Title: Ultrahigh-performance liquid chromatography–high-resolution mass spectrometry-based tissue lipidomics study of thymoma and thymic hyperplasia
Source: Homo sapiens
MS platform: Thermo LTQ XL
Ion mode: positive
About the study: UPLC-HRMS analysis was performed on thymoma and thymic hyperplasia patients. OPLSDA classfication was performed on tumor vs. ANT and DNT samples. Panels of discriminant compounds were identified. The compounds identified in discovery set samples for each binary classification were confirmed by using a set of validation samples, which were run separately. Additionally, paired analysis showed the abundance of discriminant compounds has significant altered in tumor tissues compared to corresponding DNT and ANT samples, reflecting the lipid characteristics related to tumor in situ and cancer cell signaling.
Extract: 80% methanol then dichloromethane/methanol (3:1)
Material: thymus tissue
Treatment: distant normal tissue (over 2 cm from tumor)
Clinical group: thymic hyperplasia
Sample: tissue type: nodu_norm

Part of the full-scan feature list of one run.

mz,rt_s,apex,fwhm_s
1198.875,525,1.1e4,9
198.357,525,1.0e4,28
814.621,526,8.2e4,18
200.143,526,4.0e4,11
787.495,526,3.9e4,11
786.403,526,3.6e4,18
786.367,526,3.4e4,11
196.903,526,3.1e4,22
786.355,526,2.9e4,15
196.778,526,2.9e4,14
787.774,526,2.5e4,11
902.568,526,2.3e4,13
786.892,526,2.2e4,14
174.691,526,2.1e4,9
800.560,526,1.9e4,11
787.809,526,1.9e4,16
174.802,526,1.7e4,9
787.244,526,1.6e4,10
822.083,526,1.3e4,7
789.494,526,1.1e4,6
1170.942,526,1.1e4,13
693.527,526,1.1e4,6
789.356,526,1.1e4,5
196.653,527,6.5e4,23
809.584,527,6.0e4,19
198.275,527,5.1e4,28
786.884,527,2.4e4,6
786.920,527,2.3e4,15
786.320,527,2.3e4,11
787.406,527,2.2e4,4
786.328,527,2.1e4,17
786.249,527,1.7e4,7
787.931,527,1.7e4,9
786.094,527,1.6e4,8
193.360,527,1.5e4,12
786.198,527,1.4e4,12
787.957,527,1.3e4,4
603.499,527,8.9e3,8
283.936,527,8.4e3,17
788.647,528,3.2e4,19
787.518,528,3.0e4,19
810.564,528,2.7e4,19
786.876,528,2.4e4,15
734.606,528,2.4e4,20
870.552,528,2.4e4,14
797.590,528,2.3e4,11
789.560,528,2.2e4,11
806.074,528,2.2e4,12
786.928,528,1.9e4,15
786.266,528,1.8e4,11
787.865,528,1.5e4,8
786.214,528,1.5e4,11
787.916,528,1.3e4,7
787.832,528,1.3e4,11
315.482,528,1.1e4,20
787.689,528,4.4e4,9
824.555,528,4.3e4,20
787.753,528,2.6e4,17
786.850,528,2.1e4,11
786.290,528,2.0e4,17
966.156,528,1.7e4,14
837.545,528,1.5e4,30
832.581,528,1.2e4,22
787.671,529,5.7e4,14
200.145,529,3.8e4,9
785.598,529,3.2e4,21
692.522,529,1.9e4,13
786.259,529,1.7e4,15
786.231,529,1.6e4,11
874.574,529,1.2e4,15
793.086,529,1.2e4,7
816.563,529,1.1e4,26
688.528,529,9.3e3,5
785.089,529,8.9e3,7
786.278,530,2.5e4,15
787.458,530,1.8e4,9
784.647,530,1.5e4,13
786.167,530,1.3e4,8
786.147,530,1.1e4,8
743.542,530,9.7e3,5
788.494,530,9.2e3,9
190.848,530,9.1e3,16
786.692,531,5.0e4,13
811.651,531,2.0e4,17
789.590,531,1.7e4,14
750.592,531,1.6e4,19
794.620,531,1.2e4,16
338.332,531,1.1e4,12
716.550,531,9.3e3,13
764.559,532,2.3e4,14
746.573,532,2.0e4,8
786.868,532,1.7e4,19
787.886,532,9.4e3,12
200.138,533,1.5e4,9
786.986,533,1.0e4,6
745.622,534,4.5e4,15
786.822,534,2.5e4,17
760.506,534,1.7e4,6
577.500,534,1.4e4,17
783.638,535,4.4e4,24
787.477,535,1.8e4,20
787.444,535,1.3e4,4
824.615,535,1.2e4,9
659.543,535,1.1e4,11
785.643,535,1.0e4,26
660.556,535,1.0e4,16
761.672,535,9.8e3,7
798.600,535,9.5e3,21
717.591,535,8.2e3,7
283.839,535,7.8e3,5
714.544,535,7.9e4,15
787.467,535,1.9e4,11
760.715,535,1.3e4,4
740.520,535,1.2e4,6
283.548,535,7.9e3,22
749.590,536,7.2e4,13
786.544,536,5.8e4,25
786.675,536,5.1e4,8
746.626,536,2.7e4,15
811.655,536,2.2e4,18
728.604,536,2.2e4,11
760.528,536,2.1e4,15
578.489,536,1.4e4,8
793.101,536,8.3e3,12
628.500,536,8.1e3,15
151.035,536,8.0e3,69
848.557,536,7.8e3,20
761.625,537,4.3e4,13
761.563,537,4.3e4,9
810.570,537,3.0e4,10
658.540,537,1.9e4,12
760.673,537,1.6e4,17
192.141,537,1.2e4,13
796.550,537,8.8e3,11
726.525,537,8.3e3,12
540.534,538,8.9e3,13
882.605,539,6.2e4,13
198.279,539,4.6e4,9
627.507,539,2.6e4,13
768.611,539,1.8e4,10
790.533,539,1.8e4,10
768.502,539,1.4e4,9
761.539,539,1.1e4,16
768.494,539,1.1e4,9
758.607,540,4.9e4,13
768.519,540,4.1e4,9
785.588,540,3.6e4,36
768.602,540,2.4e4,12
577.492,540,1.9e4,10
768.627,540,1.5e4,11
852.504,540,1.2e4,7
627.519,541,2.0e4,8
1169.938,541,1.3e4,48
603.511,541,1.2e4,9
906.590,541,9.5e3,4
407.332,541,9.3e3,16
786.843,541,8.5e3,11
761.614,542,2.8e4,15
786.513,542,2.2e4,5
757.596,542,2.1e4,17
384.336,542,1.3e4,16
577.481,542,1.2e4,15
745.576,542,1.1e4,9
760.503,542,1.0e4,11
537.534,542,9.9e3,16
760.471,542,7.8e3,8
758.589,543,1.3e4,9
759.612,544,1.9e4,13
769.592,544,3.3e4,19
422.303,544,2.4e4,23
932.621,544,1.2e4,21
603.500,544,1.1e4,12
539.522,544,8.9e3,23
406.329,545,4.0e4,17
708.512,545,1.6e4,7
111.091,545,1.2e4,10
791.535,545,9.4e3,13
431.411,545,8.4e3,19
717.593,545,8.3e3,9
822.636,546,4.7e4,15
760.543,546,1.5e4,10
810.568,546,1.5e4,6
818.603,546,1.2e4,15
824.641,546,9.0e3,14
776.602,546,8.8e3,11
788.665,546,8.7e3,14
338.331,546,8.4e3,10
760.556,547,4.6e4,6
786.779,549,1.5e4,15
740.558,550,1.9e4,10
762.613,550,1.1e4,10
756.553,550,1.0e4,12
787.733,550,9.3e3,18
786.308,550,8.1e3,7
778.575,551,1.6e4,8
200.148,551,1.6e4,9
718.522,551,1.2e4,9
786.927,551,8.0e3,8
786.343,551,7.9e3,10
823.638,552,2.2e4,16
786.406,552,1.1e4,6
782.608,552,1.0e4,30
718.629,552,8.8e3,9
786.467,553,2.2e4,23
813.636,553,2.1e4,6
764.544,553,1.0e4,14
700.545,553,8.9e3,5
787.641,553,7.1e4,9
786.658,553,6.1e4,28
787.507,553,1.8e4,8
862.631,553,1.1e4,22
792.585,553,1.1e4,22
786.293,553,9.8e3,10
787.564,554,5.0e4,8
794.623,554,2.8e4,5
1170.942,554,1.0e4,28
709.515,554,9.9e3,16
786.324,555,8.3e3,10
718.598,556,2.4e4,15
384.337,556,1.6e4,12
787.693,556,1.4e4,14
718.618,556,9.1e3,12
783.611,556,8.6e3,11
200.143,557,2.6e4,5
787.703,557,1.5e4,13
787.463,557,1.1e4,11
787.441,557,1.0e4,7
338.333,557,8.8e3,7
908.620,557,8.1e3,14
786.678,558,3.9e4,23
786.352,558,1.0e4,11
810.670,558,9.7e3,5
336.326,558,8.4e3,15
760.628,559,1.4e4,5
786.419,559,1.2e4,9
786.808,559,1.1e4,8
770.574,560,5.3e4,13
779.567,560,1.3e4,11
835.667,560,1.1e4,15
787.642,561,4.4e4,23
769.592,561,2.6e4,31
786.446,561,1.8e4,6
785.597,561,1.7e4,8
734.550,561,1.3e4,24
818.580,561,1.2e4,30
784.638,561,1.1e4,9
812.649,562,3.1e4,19
821.622,562,3.0e4,21
745.635,562,2.6e4,10
813.561,562,1.6e4,11
214.090,562,1.5e4,36
787.692,562,1.2e4,13
790.626,562,1.2e4,23
605.528,562,1.1e4,8
786.769,562,1.3e4,13
816.626,562,1.1e4,14
186.149,562,9.4e3,14
606.532,562,8.7e3,5
734.540,562,8.2e3,10
744.643,563,3.2e4,12
200.142,563,2.5e4,4
771.576,563,2.4e4,16
606.511,563,1.7e4,10
787.675,563,1.6e4,7
733.607,563,1.5e4,22
787.496,563,1.3e4,11
966.117,563,1.2e4,5
786.400,563,9.5e3,11
241.531,563,7.9e3,8
785.653,564,2.5e4,10
795.627,564,2.4e4,19
745.534,564,2.2e4,12
791.528,564,1.7e4,9
606.522,564,1.5e4,18
770.628,564,1.3e4,4
719.602,564,1.1e4,24
203.157,564,1.1e4,14
878.551,564,9.5e3,23
906.590,564,8.8e3,5
618.316,564,8.7e3,5
820.619,565,5.3e4,22
200.145,565,2.9e4,17
605.530,565,1.8e4,4
197.642,565,9.9e3,16
186.142,565,9.3e3,14
812.592,566,4.4e4,16
790.533,566,3.5e4,13
786.675,566,2.5e4,17
605.517,566,1.8e4,10
429.384,566,1.5e4,6
603.531,566,1.2e4,6
860.522,566,1.1e4,16
797.606,566,1.0e4,15
812.704,566,9.0e3,7
605.549,566,9.0e3,24
767.541,566,8.5e3,20
198.274,567,3.5e4,10
603.506,567,3.1e4,11
814.642,567,2.3e4,6
744.505,567,1.9e4,13
828.504,567,1.6e4,20
608.525,567,8.8e3,14
564.534,567,8.4e3,23
238.095,567,7.8e3,25
786.560,568,5.7e4,5
786.656,568,3.1e4,10
790.524,568,2.9e4,13
877.548,568,2.2e4,21
813.656,568,1.4e4,14
604.527,568,1.1e4,13
764.559,568,8.6e3,15
768.529,568,8.2e3,9
627.515,568,7.9e3,27
812.578,569,2.6e4,20
200.147,569,2.2e4,14
766.536,569,1.7e4,13
753.582,569,1.6e4,11
840.637,569,1.2e4,25
744.526,570,4.0e4,14
790.590,570,3.0e4,23
914.610,570,1.4e4,10
429.369,570,1.3e4,4
787.674,570,1.2e4,15
744.652,570,1.1e4,8
384.334,570,1.0e4,8
772.612,571,6.3e4,17
786.536,571,2.9e4,14
786.658,571,2.6e4,15
760.620,571,2.1e4,11
787.551,571,1.2e4,9
225.149,571,9.6e3,11
799.658,571,9.1e3,17
734.600,571,8.9e3,24
603.494,571,1.6e4,10
777.610,571,1.1e4,15
760.611,572,2.2e4,16
605.490,572,7.9e3,6
797.651,573,7.0e4,14
794.623,573,2.1e4,8
787.647,573,2.0e4,11
780.580,573,1.4e4,12
603.517,573,1.4e4,15
786.711,573,1.3e4,9
604.519,573,9.6e3,10
200.152,573,8.8e3,6
610.184,573,7.8e3,31
880.589,573,7.8e3,40
824.614,574,3.7e4,15
605.502,574,2.2e4,20
760.556,574,1.8e4,9
384.337,574,1.7e4,15
606.501,574,1.4e4,16
760.625,574,1.3e4,23
966.046,574,1.2e4,15
429.354,574,1.1e4,9
787.561,574,1.1e4,15
846.635,575,9.5e3,18
205.075,575,8.7e3,55
605.522,576,1.3e4,18
686.572,576,1.2e4,15
786.522,577,1.1e4,10
786.508,577,9.3e3,9
198.278,578,2.5e4,6
815.639,578,1.1e4,5
771.636,579,5.6e4,16
825.618,579,1.7e4,15
338.333,579,1.1e4,24
829.677,580,2.2e4,18
720.616,580,2.1e4,10
742.541,580,8.4e3,17
796.638,581,1.1e4,7
800.566,581,9.3e3,6
120.044,581,8.8e3,31
746.668,581,8.0e3,9
386.354,581,3.7e4,80
466.497,581,1.2e4,13
769.576,581,1.1e4,6
720.553,581,1.1e4,3
864.647,581,1.0e4,12
634.540,582,3.8e4,20
200.142,582,1.6e4,4
786.571,583,2.9e4,13
768.690,583,9.2e3,41
443.395,583,9.1e3,31
198.282,584,2.2e4,6
719.597,584,8.6e3,12
604.511,584,8.2e3,10
660.556,586,3.3e4,18
113.107,586,1.7e4,31
764.560,586,8.5e3,23
786.575,587,1.9e4,15
744.522,587,1.2e4,12
786.675,587,1.0e4,12
746.631,588,2.4e4,17
770.635,588,2.3e4,22
787.584,588,2.1e4,8
842.591,588,1.4e4,31
686.209,588,1.1e4,7
338.329,588,1.1e4,27
822.636,589,6.9e4,22
